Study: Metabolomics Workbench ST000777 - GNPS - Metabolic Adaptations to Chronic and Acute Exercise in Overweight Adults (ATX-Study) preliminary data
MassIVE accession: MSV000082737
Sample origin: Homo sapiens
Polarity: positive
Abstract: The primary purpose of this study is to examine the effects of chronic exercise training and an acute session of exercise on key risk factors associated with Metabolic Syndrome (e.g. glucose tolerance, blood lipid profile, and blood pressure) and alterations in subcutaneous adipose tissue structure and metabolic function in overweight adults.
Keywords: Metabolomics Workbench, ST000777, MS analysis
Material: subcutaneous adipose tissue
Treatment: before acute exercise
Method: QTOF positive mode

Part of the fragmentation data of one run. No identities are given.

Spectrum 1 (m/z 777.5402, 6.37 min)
m/z 777.5422=100, 605.5457=16, 502.3296=12, 690.5421=10, 478.3308=9, 592.5398=7, 184.0742=5, 511.2181=4, 719.6174=3, 664.2465=3, 591.5363=3, 617.1850=3, 592.5173=2, 575.5170=2, 649.4023=2, 718.4781=2, 443.2495=1, 509.2893=1, 618.1717=1, 616.1710=1, 577.5165=1, 758.5848=1

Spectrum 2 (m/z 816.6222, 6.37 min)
m/z 758.5691=100, 631.5654=26, 184.0736=14

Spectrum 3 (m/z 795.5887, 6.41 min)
m/z 795.5782=100, 579.5339=82, 784.5833=35, 778.5457=15, 606.5512=13, 184.0723=12, 700.2578=5, 781.5524=5, 712.3094=4, 584.4969=4, 610.5580=4, 747.4755=4, 780.5639=4, 785.5755=3, 778.5889=3, 502.3264=3, 782.5763=3, 504.3414=3

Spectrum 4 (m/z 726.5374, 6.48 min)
m/z 726.5361=100, 585.5174=11, 362.2810=11, 363.2783=9, 365.2650=9, 361.2739=8, 364.2610=8, 366.2672=4, 543.4908=4, 667.4751=3, 708.5298=3, 337.2729=3, 336.2662=2, 521.4658=2, 584.5092=1, 339.2778=1, 143.0900=1, 287.2434=1, 280.2669=1, 390.2713=1, 203.1803=1, 335.2540=1

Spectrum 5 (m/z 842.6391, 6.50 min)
m/z 784.5819=100, 842.6360=27, 184.0733=12, 657.5725=6

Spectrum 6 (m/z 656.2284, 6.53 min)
m/z 237.0815=100, 656.2244=96, 607.1667=44, 591.3659=23, 311.0990=19, 163.0608=11, 207.0623=8, 621.5519=7, 385.1184=7, 561.3309=6, 603.5535=5, 549.3008=3

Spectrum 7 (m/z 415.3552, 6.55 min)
m/z 415.3528=100, 151.0744=73, 191.1081=34, 177.0931=18, 205.1239=13, 355.1060=10, 165.0872=8, 397.3438=8, 385.2862=8, 179.1058=7, 135.0832=6, 88.1135=4

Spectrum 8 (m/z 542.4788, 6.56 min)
m/z 507.4381=100, 507.3291=31, 225.0074=27, 299.2595=26, 525.3395=24, 542.4857=21, 507.3415=21, 477.2919=16, 285.2483=15, 235.0267=11, 283.2345=11, 88.1132=9, 525.4067=8, 253.0358=7, 83.0872=7, 237.0413=6, 222.9853=4, 89.0600=3, 283.2234=3

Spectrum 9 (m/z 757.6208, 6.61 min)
m/z 757.6163=100, 184.0739=37, 698.4771=14, 574.4883=8, 739.6121=4, 552.5065=4, 697.4780=3, 146.9810=3, 616.5414=2, 125.0016=2, 573.4863=1

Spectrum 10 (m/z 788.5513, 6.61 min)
m/z 788.5537=100, 729.4807=24, 603.5331=13, 605.4909=5, 146.9811=1, 184.0721=1

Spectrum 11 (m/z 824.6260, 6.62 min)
m/z 766.5722=100, 824.6196=21, 184.0731=14, 764.4761=5

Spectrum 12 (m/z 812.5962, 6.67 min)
m/z 812.6056=100, 725.5277=11, 184.0735=10, 627.5331=7, 185.0766=2, 724.5303=2, 364.2609=2, 362.2762=2, 361.2748=2, 584.5154=2, 262.0512=1, 341.3074=1, 186.0778=1, 365.2630=1, 207.9974=1

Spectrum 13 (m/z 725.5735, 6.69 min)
m/z 362.2784=100, 361.2748=82, 364.2620=61, 584.5109=56, 365.2655=51, 485.2869=9, 707.5187=8, 484.2824=6, 203.1806=5, 266.2851=5, 279.2697=5, 583.5055=4, 267.2884=4, 280.2725=4, 269.2281=4, 270.2305=3, 204.1838=3

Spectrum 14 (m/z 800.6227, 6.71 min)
m/z 742.5726=100, 800.6177=25, 184.0738=15, 740.4817=3

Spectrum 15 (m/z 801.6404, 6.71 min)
m/z 743.5749=100, 801.6302=26, 184.0735=14, 742.5730=10, 700.5241=3

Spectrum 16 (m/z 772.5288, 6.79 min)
m/z 184.0731=100, 729.4736=23, 631.5060=16, 761.5854=15, 185.0766=13, 760.5721=12, 760.5978=7, 186.0786=7, 609.5176=4, 504.3250=3

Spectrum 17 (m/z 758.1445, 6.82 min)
m/z 184.0735=100, 739.6111=4

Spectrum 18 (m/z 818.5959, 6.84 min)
m/z 760.5834=100, 818.6039=95, 633.5804=39, 184.0737=21

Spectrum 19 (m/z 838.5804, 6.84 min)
m/z 653.5493=100, 627.5287=93, 780.5891=78, 184.0744=62, 756.5713=41, 262.0522=27, 751.5382=25, 778.4898=16, 186.0760=12, 341.3081=11, 585.5108=9, 750.5338=8, 267.2600=6, 391.2700=6, 185.0842=5, 756.5108=4, 86.0978=4, 610.5270=3

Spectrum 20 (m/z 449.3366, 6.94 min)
m/z 449.3347=100, 407.4040=58, 407.3803=57, 59.0633=56

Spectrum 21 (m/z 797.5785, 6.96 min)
m/z 786.6000=100, 184.0738=95, 787.5997=19, 185.0775=12, 749.5037=12, 625.5067=12, 656.5566=11, 655.5493=6, 738.5143=5, 448.9949=5, 786.5463=5, 655.5753=4, 654.5591=4, 763.4594=4, 186.0806=4

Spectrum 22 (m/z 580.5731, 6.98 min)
m/z 517.4675=100, 563.4626=53, 545.4611=34, 562.4808=26, 247.1614=25, 59.0649=20, 293.1787=18, 163.1190=17, 563.5140=17, 461.3921=15, 517.4477=14, 563.4760=11, 265.1737=9, 563.4379=9, 507.4083=4

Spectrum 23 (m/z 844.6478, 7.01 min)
m/z 786.5972=100, 844.6435=30, 184.0731=12, 659.5966=8

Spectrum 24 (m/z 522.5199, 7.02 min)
m/z 522.5228=100, 266.2840=23, 504.5097=21, 256.2646=19, 132.1396=7, 284.2921=5, 268.3052=1

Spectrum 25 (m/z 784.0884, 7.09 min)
m/z 184.0731=100, 600.4958=25, 628.5387=24, 642.5527=18, 185.0778=14, 724.4934=12, 724.4644=11, 784.0823=6, 725.5214=5, 125.0000=5, 724.5979=4, 601.4972=4, 86.0979=3

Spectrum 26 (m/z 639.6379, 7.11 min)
m/z 639.6379=100, 88.1134=48, 534.5233=23, 264.2690=10, 552.5286=7, 516.5105=4, 552.5503=2

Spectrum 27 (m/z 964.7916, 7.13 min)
m/z 574.5151=100, 964.7890=47, 413.2653=17

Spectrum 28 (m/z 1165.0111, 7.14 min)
m/z 574.5161=100, 613.4773=79, 1165.0000=56, 613.4152=3

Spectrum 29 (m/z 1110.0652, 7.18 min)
m/z 1110.0677=100, 558.5394=68, 575.5412=7, 1091.7820=7, 559.5327=5, 771.6188=5, 308.2641=4, 605.6022=4, 1092.8711=3, 604.5898=3, 575.5661=3, 719.6152=3, 576.5620=2, 574.5201=2

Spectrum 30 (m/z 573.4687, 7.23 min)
m/z 573.4731=100, 500.4520=41, 59.0624=19, 123.1185=6, 59.0727=3, 434.3992=2
